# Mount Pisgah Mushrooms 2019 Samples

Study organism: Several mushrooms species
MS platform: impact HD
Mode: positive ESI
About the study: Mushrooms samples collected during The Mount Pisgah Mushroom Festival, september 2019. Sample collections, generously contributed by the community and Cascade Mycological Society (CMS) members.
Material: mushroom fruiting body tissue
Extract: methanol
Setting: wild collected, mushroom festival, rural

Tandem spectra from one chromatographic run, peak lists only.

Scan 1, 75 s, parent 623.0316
623.0315 (100%)
540.0033 (84%)
477.9832 (29%)
558.0155 (26%)
393.9640 (19%)
475.9907 (18%)
455.9832 (16%)
413.9702 (14%)
415.9657 (12%)
331.9445 (11%)
541.0059 (10%)
351.9506 (9%)
289.9317 (6%)
457.9818 (5%)
353.9453 (4%)
311.9350 (4%)
274.9198 (4%)
478.9890 (4%)
290.9145 (4%)
329.9449 (4%)

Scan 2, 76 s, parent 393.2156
230.1233 (100%)
309.1691 (63%)
150.0702 (39%)
216.1107 (36%)
212.1123 (31%)
355.1788 (26%)
307.1524 (24%)
210.0965 (19%)
164.0862 (18%)
357.1927 (15%)
182.1018 (13%)
231.1249 (13%)
310.1728 (12%)
242.0851 (11%)
198.0995 (9%)
339.1785 (9%)
229.1377 (9%)
248.1362 (8%)
217.1089 (8%)
116.0452 (8%)
241.1371 (7%)
114.0686 (7%)
214.1207 (6%)
161.0491 (6%)
263.1604 (6%)
337.1714 (5%)
199.1032 (5%)
180.0873 (5%)
168.0826 (5%)
276.1414 (5%)
311.1770 (5%)
151.0756 (5%)
97.0017 (5%)
196.0848 (5%)
231.1593 (5%)
373.1895 (5%)

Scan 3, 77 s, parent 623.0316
623.0318 (100%)
540.0040 (90%)
477.9857 (31%)
558.0149 (28%)
393.9627 (20%)
475.9902 (18%)
455.9829 (15%)
415.9672 (13%)
541.0049 (13%)
413.9703 (11%)
331.9435 (9%)
351.9526 (9%)
289.9319 (6%)
373.9535 (5%)
395.9583 (4%)
478.9844 (4%)
290.9160 (4%)
291.9262 (4%)
353.9475 (4%)
457.9803 (4%)
559.0190 (4%)
333.9416 (4%)

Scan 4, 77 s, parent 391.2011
230.1243 (100%)
307.1553 (33%)
309.1707 (27%)
355.1763 (25%)
150.0693 (21%)
216.1059 (21%)
212.1123 (18%)
164.0860 (16%)
231.1255 (11%)
357.1928 (10%)
194.1000 (10%)
210.0991 (9%)
116.0464 (9%)
242.0866 (9%)
373.1967 (8%)
356.1785 (8%)
337.1656 (6%)
180.0847 (5%)
114.0308 (5%)
229.1366 (5%)
128.0840 (5%)
96.0192 (4%)
231.1534 (4%)
98.0725 (4%)
140.0813 (4%)
248.1300 (4%)
241.1447 (4%)
263.1612 (4%)
184.0836 (3%)
391.1997 (3%)

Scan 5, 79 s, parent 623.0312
623.0320 (100%)
540.0032 (81%)
477.9856 (30%)
558.0142 (25%)
475.9902 (17%)
393.9636 (17%)
455.9818 (13%)
415.9669 (10%)
541.0079 (9%)
331.9444 (9%)
413.9702 (8%)
351.9506 (6%)
457.9771 (5%)
353.9475 (4%)
289.9332 (4%)

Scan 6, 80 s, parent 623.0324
623.0310 (100%)
540.0032 (79%)
477.9841 (33%)
558.0162 (25%)
393.9636 (18%)
455.9816 (16%)
475.9886 (16%)
415.9645 (13%)
331.9432 (9%)
413.9693 (8%)
541.0071 (8%)
289.9308 (7%)
351.9503 (6%)
457.9837 (6%)
333.9376 (5%)
395.9610 (4%)
269.9238 (4%)
478.9844 (4%)
353.9435 (4%)
311.9379 (4%)

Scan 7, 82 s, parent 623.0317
623.0321 (100%)
540.0043 (82%)
477.9839 (32%)
558.0167 (26%)
393.9641 (17%)
475.9886 (15%)
455.9838 (13%)
413.9702 (12%)
415.9645 (11%)
541.0049 (8%)
331.9429 (7%)
351.9520 (7%)
289.9301 (6%)
457.9784 (5%)
287.9353 (5%)
269.9255 (4%)
395.9570 (4%)

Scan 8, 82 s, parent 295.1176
120.0569 (100%)
136.0529 (44%)
84.0168 (16%)
232.0829 (15%)
166.0670 (12%)
103.0283 (10%)
186.0752 (10%)
91.0277 (8%)
119.0254 (7%)
121.0605 (7%)
131.0271 (7%)
102.0300 (5%)
149.0392 (5%)
118.0415 (4%)

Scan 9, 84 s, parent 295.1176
120.0570 (100%)
136.0531 (39%)
84.0176 (19%)
186.0725 (12%)
166.0666 (10%)
121.0602 (10%)
103.0284 (10%)
119.0254 (9%)
91.0273 (7%)
232.0814 (6%)
278.0894 (6%)
107.0253 (5%)
131.0258 (4%)
187.0745 (4%)
130.0262 (4%)
149.0370 (4%)

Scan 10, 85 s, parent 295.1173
120.0573 (100%)
136.0530 (31%)
84.0174 (19%)
186.0727 (15%)
166.0661 (13%)
131.0259 (8%)
119.0273 (8%)
91.0274 (8%)
103.0282 (5%)
107.0235 (5%)
130.0271 (5%)
188.0514 (4%)
121.0619 (4%)
149.0366 (4%)
232.0822 (4%)

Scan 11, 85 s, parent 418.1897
194.0633 (100%)
137.0010 (63%)
418.1890 (31%)
282.1671 (16%)
138.0052 (10%)
208.0795 (9%)
195.0658 (9%)
265.1430 (7%)
148.9916 (4%)

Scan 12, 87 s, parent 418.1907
194.0631 (100%)
137.0008 (55%)
418.1909 (31%)
208.0801 (13%)
195.0673 (11%)
282.1688 (10%)
265.1405 (7%)
138.0032 (4%)

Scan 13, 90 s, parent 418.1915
194.0630 (100%)
137.0007 (57%)
418.1894 (26%)
282.1706 (16%)
195.0679 (14%)
208.0805 (12%)
265.1443 (6%)
283.1719 (5%)
138.0053 (5%)
266.1483 (4%)

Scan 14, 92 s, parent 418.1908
194.0639 (100%)
137.0009 (51%)
418.1893 (24%)
282.1686 (15%)
208.0811 (12%)
195.0656 (10%)
265.1418 (8%)
283.1700 (3%)

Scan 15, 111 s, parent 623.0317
623.0320 (100%)
540.0032 (92%)
477.9860 (36%)
558.0161 (28%)
393.9629 (21%)
475.9893 (19%)
455.9824 (16%)
331.9446 (11%)
415.9681 (10%)
413.9697 (10%)
541.0090 (10%)
351.9518 (10%)
353.9449 (6%)
289.9313 (6%)
269.9235 (5%)
457.9768 (4%)
373.9566 (4%)
287.9352 (4%)

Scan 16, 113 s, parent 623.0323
623.0318 (100%)
540.0031 (83%)
477.9862 (31%)
558.0151 (30%)
393.9640 (18%)
455.9816 (17%)
475.9901 (16%)
415.9640 (12%)
413.9716 (12%)
541.0056 (9%)
331.9425 (9%)
351.9502 (6%)
457.9763 (6%)
289.9338 (6%)
333.9402 (4%)
353.9474 (4%)

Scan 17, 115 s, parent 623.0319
623.0316 (100%)
540.0040 (74%)
477.9856 (29%)
558.0145 (24%)
475.9903 (17%)
393.9647 (17%)
455.9831 (14%)
413.9697 (9%)
541.0076 (9%)
415.9663 (8%)
331.9439 (7%)
351.9509 (7%)
289.9312 (5%)
457.9753 (5%)

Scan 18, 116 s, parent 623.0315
623.0318 (100%)
540.0044 (78%)
477.9845 (31%)
558.0148 (25%)
393.9640 (16%)
475.9890 (16%)
455.9813 (15%)
413.9696 (11%)
415.9672 (10%)
331.9444 (9%)
541.0085 (9%)
351.9502 (7%)
457.9807 (7%)
289.9321 (5%)
353.9469 (5%)
269.9230 (4%)

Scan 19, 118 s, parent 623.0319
623.0317 (100%)
540.0035 (74%)
477.9839 (30%)
558.0154 (26%)
475.9888 (19%)
393.9633 (16%)
455.9826 (13%)
415.9657 (11%)
413.9689 (11%)
331.9449 (9%)
541.0070 (8%)
351.9509 (7%)
457.9767 (5%)
289.9308 (4%)
287.9350 (4%)
373.9557 (4%)
333.9404 (4%)
478.9821 (4%)

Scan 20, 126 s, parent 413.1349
136.0394 (100%)
162.0211 (84%)
281.0875 (38%)
163.0222 (18%)
137.0448 (9%)
120.0389 (4%)

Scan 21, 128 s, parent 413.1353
136.0392 (100%)
162.0207 (96%)
281.0867 (34%)
137.0411 (14%)
163.0215 (6%)
119.0114 (5%)
268.0970 (4%)

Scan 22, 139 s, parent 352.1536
136.0389 (100%)
220.1049 (80%)
137.0428 (10%)
202.0917 (9%)
178.0544 (9%)
173.0600 (9%)
110.0462 (7%)
127.0360 (6%)
148.0432 (6%)
69.0041 (6%)
181.0790 (6%)
349.1700 (6%)
189.0781 (5%)
241.0114 (5%)

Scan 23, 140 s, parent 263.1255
120.0559 (100%)
116.0465 (21%)
103.0293 (15%)
121.0614 (9%)
84.0524 (7%)
230.1171 (6%)
70.0374 (5%)
93.0446 (5%)
133.0484 (5%)

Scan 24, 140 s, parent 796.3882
288.1438 (100%)
289.1442 (16%)
199.0901 (13%)
171.0929 (10%)
472.2719 (10%)
270.1339 (5%)
191.0830 (4%)
612.2518 (4%)
283.1565 (3%)
163.0399 (3%)
644.0189 (3%)

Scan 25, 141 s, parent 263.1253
120.0566 (100%)
103.0279 (12%)
121.0584 (11%)
116.0456 (11%)
70.0353 (7%)
164.0540 (4%)
148.9916 (4%)

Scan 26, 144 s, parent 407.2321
230.1227 (100%)
323.1862 (77%)
137.0006 (54%)
164.0872 (47%)
212.1118 (37%)
196.1149 (34%)
371.2085 (27%)
353.1970 (24%)
324.1886 (19%)
231.1248 (16%)
269.1008 (16%)
86.0692 (15%)
194.0983 (14%)
210.0965 (13%)
116.0470 (13%)
258.1180 (11%)
96.0174 (9%)
245.1700 (9%)
128.0826 (9%)
133.0739 (9%)
115.0624 (8%)
372.2118 (8%)
389.2173 (8%)
168.0830 (8%)
170.0981 (8%)
277.1765 (7%)
146.0943 (6%)
325.2050 (6%)
255.1558 (6%)
206.0648 (6%)
99.0173 (6%)
173.0835 (6%)
126.0303 (5%)
213.1147 (5%)
70.0379 (5%)
138.0047 (5%)

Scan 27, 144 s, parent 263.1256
120.0572 (100%)
137.0017 (63%)
116.0467 (32%)
174.9519 (19%)
121.0586 (12%)
130.9813 (9%)
192.9653 (9%)
103.0289 (9%)
138.0048 (7%)
175.9572 (7%)
228.0031 (7%)
148.9713 (6%)
70.0360 (5%)
226.0385 (5%)
156.0581 (5%)

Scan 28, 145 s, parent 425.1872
137.0010 (100%)
245.0753 (70%)
291.0831 (28%)
246.0641 (25%)
264.1088 (24%)
341.1415 (22%)
328.9892 (21%)
310.9728 (19%)
417.0909 (17%)
158.9857 (15%)
138.0050 (14%)
399.0807 (13%)
389.1581 (10%)
343.0728 (9%)
116.0447 (9%)
198.0761 (8%)
269.0986 (7%)
210.9749 (7%)
110.0500 (6%)
371.1629 (6%)
307.0540 (6%)
159.0700 (6%)
274.0547 (5%)
228.0918 (5%)
329.9888 (5%)
383.1335 (5%)
174.9525 (5%)
418.0993 (5%)
342.2024 (5%)
171.0624 (4%)
407.1946 (4%)

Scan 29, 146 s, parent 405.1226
137.0011 (100%)
133.0744 (26%)
269.1001 (25%)
115.0625 (20%)
116.0465 (19%)
230.1238 (13%)
323.1858 (9%)
206.0638 (8%)
251.0881 (8%)
138.0047 (8%)
164.0870 (6%)
70.0365 (6%)
212.1116 (4%)
252.0713 (3%)
270.1029 (3%)

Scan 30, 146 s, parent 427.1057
427.1052 (100%)
137.0014 (58%)
245.0749 (47%)
291.0827 (32%)
246.0555 (17%)
264.1104 (13%)
210.9740 (10%)
328.9856 (10%)
341.1397 (10%)
158.9839 (8%)
399.0820 (7%)
138.0029 (7%)
265.1153 (7%)
174.9532 (6%)
417.0895 (6%)
400.0865 (6%)
247.0586 (6%)
389.1642 (6%)
198.0740 (5%)
166.9824 (4%)
273.0700 (4%)
290.0232 (4%)
116.0481 (4%)
192.9607 (4%)
381.1000 (4%)
209.0760 (4%)
342.1336 (4%)
349.1658 (4%)
129.0776 (3%)
120.0560 (3%)
122.0320 (3%)
132.0599 (3%)
343.0710 (3%)
128.0464 (3%)
274.0576 (3%)
307.0447 (3%)

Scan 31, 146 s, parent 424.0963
137.0011 (100%)
245.0760 (59%)
417.0933 (24%)
389.1674 (22%)
291.0814 (20%)
341.1401 (19%)
138.0050 (16%)
264.1135 (13%)
399.0811 (12%)
246.0585 (11%)
269.1035 (9%)
307.0535 (8%)
213.1068 (8%)
328.9873 (8%)
198.0718 (8%)
390.1555 (8%)
233.0792 (7%)
241.0631 (6%)
342.1425 (6%)
110.0434 (6%)
413.7091 (6%)
136.0484 (6%)
256.1273 (5%)
407.1654 (5%)
343.0687 (5%)
310.9718 (5%)
356.0816 (5%)
408.1737 (5%)
384.1776 (5%)
192.9685 (5%)
129.0784 (5%)

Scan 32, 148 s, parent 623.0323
623.0320 (100%)
540.0036 (71%)
477.9853 (27%)
558.0146 (22%)
455.9832 (16%)
393.9632 (15%)
475.9894 (14%)
413.9706 (10%)
541.0078 (9%)
415.9654 (8%)
331.9449 (8%)
457.9808 (4%)
351.9530 (4%)
478.9856 (4%)
289.9325 (4%)

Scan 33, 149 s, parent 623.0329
623.0317 (100%)
540.0043 (77%)
477.9860 (28%)
558.0143 (24%)
393.9639 (17%)
455.9840 (16%)
475.9912 (16%)
541.0066 (11%)
413.9704 (10%)
331.9459 (9%)
415.9677 (9%)
351.9499 (8%)
289.9313 (7%)
269.9242 (4%)
478.9897 (4%)
329.9506 (4%)
353.9469 (4%)
333.9391 (4%)
349.9560 (4%)

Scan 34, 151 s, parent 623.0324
623.0311 (100%)
540.0040 (81%)
477.9841 (31%)
558.0154 (26%)
475.9901 (18%)
393.9634 (16%)
455.9821 (14%)
413.9715 (12%)
415.9658 (10%)
331.9445 (9%)
541.0085 (8%)
351.9506 (6%)
457.9785 (5%)
289.9304 (4%)
269.9232 (4%)
290.9160 (4%)
353.9456 (4%)
478.9891 (4%)
329.9503 (3%)

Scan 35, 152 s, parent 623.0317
623.0300 (100%)
540.0024 (82%)
477.9862 (33%)
558.0152 (29%)
475.9881 (18%)
393.9621 (16%)
455.9793 (15%)
415.9655 (12%)
541.0073 (11%)
413.9684 (10%)
331.9461 (7%)
351.9511 (7%)
289.9315 (5%)
333.9402 (4%)
457.9771 (4%)
353.9464 (4%)
269.9250 (4%)
373.9569 (4%)
287.9344 (4%)

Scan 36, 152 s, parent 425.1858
264.1093 (100%)
341.1393 (70%)
389.1641 (56%)
198.0737 (30%)
246.0970 (19%)
342.1481 (17%)
116.0475 (17%)
244.0813 (16%)
265.1151 (16%)
210.0755 (16%)
263.1262 (16%)
228.0873 (15%)
156.0580 (14%)
120.0579 (11%)
248.1140 (11%)
129.0802 (10%)
390.1665 (9%)
247.1073 (7%)
194.0633 (7%)
97.0022 (7%)
171.0573 (6%)
110.0468 (6%)
372.1570 (6%)
130.0370 (6%)
202.0723 (6%)
132.0593 (6%)
242.0881 (5%)
174.0809 (5%)
128.0473 (5%)
129.0455 (5%)
266.1288 (5%)
282.1171 (5%)
200.0888 (4%)
70.0353 (4%)
84.9993 (4%)
117.0459 (4%)

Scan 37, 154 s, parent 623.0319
623.0319 (100%)
540.0050 (81%)
477.9857 (35%)
558.0157 (27%)
475.9907 (17%)
455.9817 (16%)
393.9636 (16%)
413.9718 (14%)
541.0057 (10%)
415.9681 (10%)
331.9429 (9%)
351.9518 (9%)
353.9466 (5%)
373.9589 (5%)
289.9292 (5%)
395.9572 (4%)
457.9774 (4%)

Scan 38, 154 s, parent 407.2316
323.1868 (100%)
164.0869 (63%)
230.1230 (61%)
371.2088 (27%)
210.0947 (23%)
212.1134 (20%)
196.1176 (19%)
194.1001 (16%)
324.1891 (16%)
197.1163 (13%)
353.1957 (12%)
86.0691 (11%)
277.1742 (10%)
231.1218 (9%)
136.0536 (9%)
325.1999 (8%)
168.0801 (8%)
258.1207 (8%)
129.0807 (7%)
186.0949 (7%)
214.1295 (7%)
199.1636 (7%)
136.9991 (7%)
245.1722 (6%)
128.0843 (6%)
149.0728 (5%)
84.0544 (5%)
130.0635 (5%)
227.0627 (5%)
165.0888 (5%)
142.0658 (4%)
138.0329 (4%)
140.0838 (4%)
122.0364 (4%)
372.2145 (4%)
164.9658 (4%)

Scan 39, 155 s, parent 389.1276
121.0047 (100%)
137.0010 (97%)
133.0746 (36%)
269.1003 (31%)
116.0471 (25%)
115.0617 (24%)
235.0923 (20%)
217.0811 (16%)
122.0069 (11%)
70.0365 (10%)
120.0562 (9%)
236.0757 (8%)
206.0656 (8%)
270.1074 (7%)
253.1026 (7%)
138.0041 (6%)
129.0832 (6%)
186.0739 (5%)
226.1027 (4%)
136.0548 (4%)
200.0499 (4%)
254.1102 (4%)
87.0283 (4%)
263.1228 (4%)
238.1097 (4%)
209.0810 (3%)
112.0151 (3%)
138.0809 (3%)
142.1024 (3%)
159.0695 (3%)

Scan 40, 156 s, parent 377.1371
243.0730 (100%)
377.1375 (38%)
172.0673 (22%)
216.0614 (15%)
244.0741 (14%)
198.0494 (12%)
200.0674 (7%)
359.1247 (6%)
129.0809 (5%)
102.0323 (5%)
217.0624 (4%)
86.0673 (4%)
155.9762 (3%)
243.1148 (3%)
